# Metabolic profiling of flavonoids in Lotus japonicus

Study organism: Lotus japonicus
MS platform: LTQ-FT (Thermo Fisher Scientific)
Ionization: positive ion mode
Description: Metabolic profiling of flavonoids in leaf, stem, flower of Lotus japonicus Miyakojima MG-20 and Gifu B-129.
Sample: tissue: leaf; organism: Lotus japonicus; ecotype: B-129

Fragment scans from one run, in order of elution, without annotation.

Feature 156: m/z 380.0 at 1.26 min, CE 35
mz;Intensity
310.0;13
311.0;40
312.0;100
313.1;11

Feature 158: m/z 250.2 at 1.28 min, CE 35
mz;Intensity
101.0;6
115.0;27
117.0;9
173.0;100
174.0;11
175.0;8
230.9;5

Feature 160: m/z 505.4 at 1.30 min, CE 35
mz;Intensity
271.2;100
438.0;14
438.9;4
455.6;3
458.0;4
459.0;8
460.1;4
462.3;3
463.2;7
464.0;3
464.9;4
470.9;2
477.0;2
482.3;3
485.0;4
486.0;4
487.0;4
487.8;5
488.9;3
494.9;2

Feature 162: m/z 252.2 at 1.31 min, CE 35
mz;Intensity
173.1;3
175.1;4
195.1;3
207.1;100
208.1;9

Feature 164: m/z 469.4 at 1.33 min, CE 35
mz;Intensity
235.2;93
291.2;8
303.3;13
304.3;9
307.3;6
368.5;9
384.5;7
398.8;8
403.8;8
409.4;13
410.5;11
411.3;6
413.1;28
414.2;7
417.2;6
419.0;7
422.2;36
423.3;33
424.0;18
425.2;67
426.4;10
427.3;39
427.9;73
428.9;100
439.9;7
440.8;7
442.2;23
443.0;17
445.2;11
445.8;19
446.9;19
448.8;10
449.9;20
451.2;15
452.9;8
453.8;13

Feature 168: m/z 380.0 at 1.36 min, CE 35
mz;Intensity
309.9;27
311.0;43
311.9;100
313.0;13

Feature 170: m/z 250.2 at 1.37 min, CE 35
mz;Intensity
101.0;5
115.0;32
117.1;11
133.1;2
173.0;100
174.0;12
175.0;7
231.0;6

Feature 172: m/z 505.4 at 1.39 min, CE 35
mz;Intensity
271.3;100
303.2;2
438.1;12
439.1;3
455.4;2
457.9;2
459.1;3
460.1;4
462.9;6
464.7;4
485.8;5
486.8;3
487.4;2
488.0;2
493.3;3

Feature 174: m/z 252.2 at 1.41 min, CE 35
mz;Intensity
175.0;3
195.1;5
207.1;100
208.1;9

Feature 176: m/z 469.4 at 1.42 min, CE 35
mz;Intensity
235.2;100
273.4;9
284.5;8
297.1;14
311.2;7
323.1;11
330.2;9
333.0;8
370.6;8
377.0;7
397.8;7
399.1;10
402.2;10
408.8;6
413.4;11
421.9;21
423.1;26
423.9;32
425.2;55
426.9;35
427.8;77
428.8;99
429.9;33
433.7;7
441.5;20
444.1;9
445.0;10
445.7;18
446.8;14
448.0;20
449.1;24
450.0;22
451.4;49
452.3;8
453.0;18
467.0;7

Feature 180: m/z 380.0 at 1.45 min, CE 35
mz;Intensity
310.0;19
310.9;41
311.9;100
313.0;12

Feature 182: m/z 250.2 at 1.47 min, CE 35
mz;Intensity
101.0;5
115.0;28
116.2;4
117.1;10
173.0;100
174.0;9
175.0;7
231.0;6
